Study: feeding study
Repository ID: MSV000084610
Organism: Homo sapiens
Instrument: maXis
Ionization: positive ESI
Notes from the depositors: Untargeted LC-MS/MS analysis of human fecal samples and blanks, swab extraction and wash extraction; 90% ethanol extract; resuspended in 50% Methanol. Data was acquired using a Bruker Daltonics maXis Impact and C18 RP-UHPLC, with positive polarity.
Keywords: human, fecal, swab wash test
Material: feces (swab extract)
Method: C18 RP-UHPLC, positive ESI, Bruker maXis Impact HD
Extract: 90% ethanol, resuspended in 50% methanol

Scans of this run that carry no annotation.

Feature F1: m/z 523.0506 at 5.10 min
over 50%: 89.0572; 133.0819 | 15 to 50%: 73.0267; 80.0522; 87.0418; 102.0646; 124.0769; 177.1067 | up to 15%: 111.0695; 131.0659; 134.0850; 146.0892; 155.0942; 221.1318

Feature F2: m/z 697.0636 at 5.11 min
over 50%: 89.0573; 133.0819 | 15 to 50%: 102.0645; 124.0770; 146.0895; 177.1068 | up to 15%: 73.0263; 80.0524; 87.0413; 134.0853; 144.0725; 155.0945; 166.0851; 221.1321

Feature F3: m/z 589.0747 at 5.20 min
over 50%: 89.0550; 133.0785 | 15 to 50%: 73.0248; 80.0502; 87.0395; 102.0620; 124.0738; 177.1022 | up to 15%: 134.0818; 146.0856; 155.0903; 221.1254; 464.1923; 465.1986

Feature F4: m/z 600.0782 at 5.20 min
over 50%: 89.0549; 133.0784 | 15 to 50%: 73.0247; 80.0503; 102.0619; 124.0736; 146.0856; 177.1020 | up to 15%: 87.0395; 131.0625; 134.0818; 144.0689; 155.0903; 221.1259

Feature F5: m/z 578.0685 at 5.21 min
over 50%: 89.0549; 133.0784 | 15 to 50%: 73.0245; 80.0502; 87.0393; 102.0619; 124.0739; 177.1020 | up to 15%: 131.0623; 134.0824; 144.0685; 146.0856; 155.0907; 221.1258

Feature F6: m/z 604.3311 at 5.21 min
over 50%: 89.0550; 133.0785 | 15 to 50%: 73.0245; 102.0619; 124.0738; 146.0854; 166.0779; 177.1021 | up to 15%: 80.0504; 87.0392; 134.0819; 144.0687; 155.0905; 221.1258

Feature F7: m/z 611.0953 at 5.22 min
over 50%: 89.0562; 133.0803 | 15 to 50%: 73.0258; 80.0515; 87.0406; 102.0633; 124.0754; 146.0877; 177.1046 | up to 15%: 131.0646; 134.0835; 155.0926; 166.0809; 221.1294

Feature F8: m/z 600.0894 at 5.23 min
over 50%: 89.0561; 133.0804 | 15 to 50%: 73.0258; 80.0515; 87.0405; 102.0635; 124.0755; 146.0879; 177.1046 | up to 15%: 111.0678; 131.0646; 134.0835; 155.0924; 221.1295

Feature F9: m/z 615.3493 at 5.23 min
over 50%: 89.0560; 133.0802 | 15 to 50%: 73.0256; 80.0515; 102.0634; 124.0754; 146.0874; 177.1046 | up to 15%: 87.0406; 134.0840; 144.0706; 155.0928; 166.0831; 221.1285

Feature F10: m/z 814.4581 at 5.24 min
over 50%: 133.0803 | 15 to 50%: 89.0562; 102.0633; 124.0752; 146.0876; 177.1044 | up to 15%: 80.0519; 87.0405; 131.0647; 144.0710; 155.0927; 166.0828; 175.0886; 221.1290

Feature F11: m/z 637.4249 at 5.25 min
over 50%: 89.0650; 133.0936 | 15 to 50%: 102.0735; 124.0877; 146.1022; 177.1222 | up to 15%: 73.0329; 80.0593; 87.0495; 144.0851; 155.1080; 166.0996; 168.1169; 221.1512

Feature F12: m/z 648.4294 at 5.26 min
over 50%: 89.0650; 133.0935 | 15 to 50%: 102.0734; 124.0878; 146.1019; 177.1223 | up to 15%: 73.0330; 80.0594; 87.0491; 134.0967; 144.0850; 155.1078; 166.0995; 221.1511

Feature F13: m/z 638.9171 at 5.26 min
over 50%: 89.0650; 133.0936 | 15 to 50%: 73.0331; 80.0591; 87.0492; 102.0736; 124.0879; 146.1022; 177.1223 | up to 15%: 131.0776; 144.0853; 155.1079; 166.0995; 221.1512

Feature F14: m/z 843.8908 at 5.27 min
over 50%: 89.0649; 133.0936; 177.1223 | 15 to 50%: 102.0735; 124.0877; 146.1016 | up to 15%: 87.0494; 117.0976; 131.0777; 134.0969; 144.0852; 155.1081; 166.0993; 221.1508

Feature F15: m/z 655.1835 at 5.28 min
over 50%: 89.0648; 133.0932 | 15 to 50%: 73.0328; 102.0732; 124.0875; 146.1018; 177.1219 | up to 15%: 80.0591; 87.0491; 117.0973; 131.0771; 134.0966; 155.1075; 221.1504

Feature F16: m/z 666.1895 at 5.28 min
over 50%: 89.0648; 133.0932 | 15 to 50%: 102.0732; 124.0874; 146.1017; 177.1218 | up to 15%: 73.0328; 80.0592; 87.0490; 117.0975; 131.0775; 134.0965; 155.1075; 221.1505

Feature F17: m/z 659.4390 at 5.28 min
over 50%: 89.0648; 133.0931 | 15 to 50%: 102.0731; 124.0874; 146.1018; 177.1218 | up to 15%: 73.0328; 80.0591; 87.0493; 131.0777; 134.0965; 144.0847; 155.1075; 221.1508

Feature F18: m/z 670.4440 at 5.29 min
over 50%: 89.0648; 133.0932 | 15 to 50%: 102.0732; 124.0874; 146.1017; 177.1219 | up to 15%: 73.0328; 80.0593; 87.0489; 144.0847; 155.1076; 166.0989; 168.1160; 221.1505

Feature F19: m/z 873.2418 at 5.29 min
over 50%: 133.0933 | 15 to 50%: 89.0648; 102.0733; 124.0874; 146.1020; 177.1219 | up to 15%: 87.0490; 117.0981; 131.0774; 155.1074; 166.0990; 168.1159; 175.1059; 221.1511

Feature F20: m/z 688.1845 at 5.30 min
over 50%: 89.0622; 133.0893 | 15 to 50%: 102.0702; 124.0838; 146.0974; 177.1166 | up to 15%: 73.0306; 80.0567; 87.0464; 117.0940; 131.0734; 134.0928; 155.1029; 221.1441

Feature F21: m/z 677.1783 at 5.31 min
over 50%: 89.0621; 133.0892 | 15 to 50%: 102.0702; 124.0838; 146.0975; 177.1165 | up to 15%: 73.0307; 80.0568; 87.0464; 117.0943; 131.0735; 134.0926; 155.1029; 221.1440

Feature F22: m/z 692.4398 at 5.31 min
over 50%: 89.0621; 133.0892 | 15 to 50%: 102.0702; 124.0837; 146.0975; 177.1166 | up to 15%: 73.0304; 80.0568; 87.0464; 134.0928; 144.0804; 155.1028; 168.1110; 221.1440

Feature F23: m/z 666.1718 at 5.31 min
over 50%: 89.0623; 133.0893 | 15 to 50%: 73.0307; 80.0567; 102.0701; 124.0838; 146.0976; 177.1166 | up to 15%: 87.0467; 131.0736; 134.0928; 155.1030; 175.1009; 221.1444

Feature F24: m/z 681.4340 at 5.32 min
over 50%: 89.0621; 133.0892 | 15 to 50%: 102.0701; 124.0837; 146.0974; 177.1169 | up to 15%: 73.0306; 80.0571; 87.0465; 131.0734; 144.0802; 155.1031; 166.0937; 221.1434

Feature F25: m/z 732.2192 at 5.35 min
over 50%: 89.0630; 133.0904 | 15 to 50%: 87.0471; 102.0711; 124.0849; 146.0986; 177.1181 | up to 15%: 73.0313; 80.0576; 117.0949; 131.0747; 134.0938; 155.1044; 221.1457

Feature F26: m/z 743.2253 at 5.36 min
over 50%: 89.0630; 133.0905 | 15 to 50%: 102.0712; 124.0849; 146.0989; 177.1182 | up to 15%: 73.0313; 80.0575; 87.0474; 117.0950; 131.0749; 134.0940; 155.1044; 221.1460

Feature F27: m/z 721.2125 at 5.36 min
over 50%: 89.0631; 133.0905 | 15 to 50%: 102.0712; 124.0848; 146.0987; 177.1182 | up to 15%: 73.0316; 80.0576; 87.0472; 117.0952; 131.0746; 134.0940; 155.1044; 221.1459

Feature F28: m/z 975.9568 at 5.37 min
over 50%: 133.0904; 177.1181 | 15 to 50%: 89.0629; 102.0713; 124.0848; 146.0988 | up to 15%: 87.0473; 117.0947; 131.0745; 155.1043; 168.1125; 175.1027; 199.1315; 221.1456

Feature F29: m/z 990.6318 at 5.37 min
over 50%: 133.0904; 177.1181 | 15 to 50%: 89.0629; 102.0711; 124.0848; 146.0986 | up to 15%: 87.0472; 117.0951; 131.0744; 155.1041; 168.1129; 175.1022; 199.1320; 221.1458

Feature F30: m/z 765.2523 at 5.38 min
over 50%: 89.0643; 133.0925 | 15 to 50%: 87.0486; 102.0728; 124.0868; 146.1010; 177.1209 | up to 15%: 73.0323; 80.0587; 117.0969; 131.0769; 155.1067; 168.1153; 221.1494

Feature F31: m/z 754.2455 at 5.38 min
over 50%: 89.0644; 133.0926 | 15 to 50%: 102.0727; 124.0869; 146.1010; 155.1067; 177.1212 | up to 15%: 73.0323; 80.0587; 87.0486; 131.0769; 134.0963; 168.1153; 221.1492

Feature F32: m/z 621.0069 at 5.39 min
over 50%: 89.0644; 133.0925 | 15 to 50%: 73.0325; 80.0588; 87.0487; 102.0728; 124.0868; 146.1010; 177.1210 | up to 15%: 117.0969; 131.0767; 134.0960; 155.1067; 221.1494

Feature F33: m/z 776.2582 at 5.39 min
over 50%: 89.0644; 133.0925 | 15 to 50%: 87.0487; 102.0727; 124.0869; 146.1010; 177.1209 | up to 15%: 73.0323; 80.0588; 131.0766; 134.0959; 155.1067; 168.1153; 221.1494

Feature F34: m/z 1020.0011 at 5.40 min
over 50%: 133.0925; 177.1209 | 15 to 50%: 89.0643; 102.0727; 124.0868; 146.1012; 221.1494 | up to 15%: 87.0486; 117.0966; 131.0766; 155.1069; 168.1156; 175.1049; 199.1351

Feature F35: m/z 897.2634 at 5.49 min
over 50%: 133.0815 | 15 to 50%: 89.0570; 102.0644; 124.0766; 146.0889; 177.1064 | up to 15%: 80.0521; 87.0415; 117.0872; 131.0659; 155.0939; 168.1013; 175.0906; 221.1311

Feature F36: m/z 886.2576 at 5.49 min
over 50%: 133.0816 | 15 to 50%: 89.0570; 102.0644; 124.0765; 146.0890; 155.0940; 177.1064 | up to 15%: 80.0523; 87.0415; 117.0872; 131.0659; 168.1013; 175.0907; 221.1310

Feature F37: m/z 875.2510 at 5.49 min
over 50%: 133.0815 | 15 to 50%: 89.0569; 102.0643; 124.0766; 146.0889; 177.1064 | up to 15%: 80.0520; 87.0415; 117.0872; 131.0660; 155.0939; 168.1015; 175.0902; 221.1313

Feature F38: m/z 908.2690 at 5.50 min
over 50%: 133.0815; 177.1063 | 15 to 50%: 89.0570; 102.0643; 124.0766; 146.0890 | up to 15%: 87.0414; 117.0871; 131.0660; 155.0939; 168.1013; 175.0905; 199.1189; 221.1310

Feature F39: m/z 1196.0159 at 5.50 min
over 50%: 133.0815; 177.1062 | 15 to 50%: 89.0570; 124.0766; 221.1311 | up to 15%: 87.0413; 102.0644; 117.0872; 131.0659; 146.0888; 155.0939; 168.1011; 175.0904; 265.1562

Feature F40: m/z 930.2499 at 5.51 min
over 50%: 89.0539; 133.0770 | 15 to 50%: 102.0607; 124.0722; 146.0840; 177.1001 | up to 15%: 80.0493; 87.0382; 117.0831; 131.0616; 155.0887; 168.0957; 175.0843; 221.1234

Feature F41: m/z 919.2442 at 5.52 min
over 50%: 133.0769; 177.1002 | 15 to 50%: 89.0539; 102.0607; 124.0723; 146.0839 | up to 15%: 80.0494; 87.0385; 117.0832; 131.0613; 155.0887; 168.0956; 175.0847; 221.1233

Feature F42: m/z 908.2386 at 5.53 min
over 50%: 133.0770 | 15 to 50%: 89.0539; 102.0608; 124.0722; 146.0839; 177.1001 | up to 15%: 80.0491; 87.0382; 117.0830; 131.0613; 155.0886; 168.0957; 175.0842; 221.1234

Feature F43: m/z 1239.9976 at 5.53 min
over 50%: 133.0768; 177.1003 | 15 to 50%: 89.0540; 221.1237 | up to 15%: 87.0385; 102.0609; 117.0830; 124.0721; 131.0613; 146.0838; 155.0889; 168.0962; 175.0849; 265.1467

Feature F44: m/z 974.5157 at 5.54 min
over 50%: 89.0531; 133.0758 | 15 to 50%: 87.0377; 102.0599; 124.0713; 146.0827; 177.0988 | up to 15%: 117.0821; 131.0602; 134.0790; 155.0873; 168.0944; 175.0833; 221.1217

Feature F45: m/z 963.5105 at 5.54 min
over 50%: 133.0759; 177.0989 | 15 to 50%: 89.0533; 102.0600; 124.0714; 146.0829 | up to 15%: 87.0377; 117.0822; 131.0607; 155.0875; 168.0946; 175.0832; 199.1101; 221.1217

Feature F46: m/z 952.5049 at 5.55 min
over 50%: 133.0758; 177.0988 | 15 to 50%: 89.0531; 102.0599; 124.0715; 146.0826 | up to 15%: 87.0378; 117.0823; 131.0604; 134.0794; 155.0873; 168.0943; 175.0832; 221.1220

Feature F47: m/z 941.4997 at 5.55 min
over 50%: 133.0759 | 15 to 50%: 89.0532; 102.0599; 124.0715; 146.0828; 177.0986 | up to 15%: 87.0377; 117.0825; 131.0604; 155.0875; 168.0939; 175.0833; 199.1104; 221.1213

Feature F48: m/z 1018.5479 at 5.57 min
over 50%: 133.0771; 177.1003 | 15 to 50%: 89.0541; 102.0608; 124.0725; 146.0839; 221.1242 | up to 15%: 87.0387; 117.0834; 131.0615; 144.0675; 155.0887; 168.0960; 175.0850

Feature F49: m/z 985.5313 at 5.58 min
over 50%: 133.0771; 177.1003 | 15 to 50%: 89.0541; 102.0608; 124.0722; 146.0844 | up to 15%: 87.0385; 117.0833; 131.0615; 144.0673; 155.0888; 168.0957; 175.0843; 221.1238

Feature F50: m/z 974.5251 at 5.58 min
over 50%: 133.0769; 177.1003 | 15 to 50%: 89.0537; 102.0610; 124.0730; 146.0844; 221.1234 | up to 15%: 87.0382; 117.0840; 131.0617; 134.0804; 155.0889; 168.0959; 175.0849

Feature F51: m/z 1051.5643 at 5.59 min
over 50%: 89.0538; 133.0770; 177.1002 | 15 to 50%: 87.0385; 124.0724; 146.0838; 221.1237 | up to 15%: 102.0605; 117.0830; 144.0672; 155.0887; 166.0787; 168.0955; 188.0903

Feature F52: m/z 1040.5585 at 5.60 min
over 50%: 133.0770; 177.1003 | 15 to 50%: 87.0383; 89.0538; 102.0609; 124.0725; 146.0843; 166.0790; 221.1241 | up to 15%: 117.0835; 131.0616; 144.0676; 168.0950; 188.0906

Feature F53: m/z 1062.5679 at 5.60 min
over 50%: 89.0539; 133.0770; 177.1004 | 15 to 50%: 124.0722; 146.0840; 166.0790; 221.1233 | up to 15%: 87.0386; 102.0608; 117.0831; 144.0671; 155.0887; 175.0839; 188.0911

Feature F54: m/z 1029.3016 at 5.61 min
over 50%: 133.0769; 177.1002 | 15 to 50%: 89.0540; 124.0728; 146.0838 | up to 15%: 87.0385; 102.0604; 131.0617; 144.0677; 155.0881; 166.0783; 175.0840; 188.0907; 221.1229

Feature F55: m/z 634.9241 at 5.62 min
over 50%: 89.0556; 133.0794 | 15 to 50%: 73.0251; 80.0508; 87.0400; 102.0626; 124.0745; 146.0866; 177.1035 | up to 15%: 117.0853; 131.0639; 155.0916; 168.0986; 221.1275

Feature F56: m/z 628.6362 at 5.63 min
over 50%: 89.0556; 133.0794 | 15 to 50%: 73.0252; 80.0508; 87.0401; 102.0627; 124.0745; 146.0866; 177.1034 | up to 15%: 131.0639; 134.0824; 144.0697; 155.0915; 221.1275

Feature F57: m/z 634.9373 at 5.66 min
over 50%: 89.0576; 133.0824 | 15 to 50%: 73.0268; 80.0527; 87.0416; 102.0651; 124.0775; 146.0900; 177.1075 | up to 15%: 131.0671; 144.0730; 155.0945; 166.0850; 221.1326

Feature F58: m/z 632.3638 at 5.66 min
over 50%: 89.0576; 133.0825 | 15 to 50%: 73.0268; 80.0525; 87.0421; 102.0649; 124.0774; 146.0898; 177.1078 | up to 15%: 144.0731; 155.0949; 166.0853; 168.1031; 221.1329

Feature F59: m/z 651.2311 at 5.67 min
over 50%: 89.0575; 133.0825 | 15 to 50%: 73.0269; 80.0526; 87.0422; 102.0651; 124.0776; 146.0903; 177.1078 | up to 15%: 144.0734; 155.0952; 166.0854; 168.1023; 221.1326

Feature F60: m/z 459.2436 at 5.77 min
over 50%: 162.1094 | 15 to 50%: 123.0397 | up to 15%: 95.0834; 97.0636; 103.0364; 123.0775; 137.0562; 163.1152; 164.0740; 181.0810; 197.0749; 298.1403; 339.1597; 400.1718
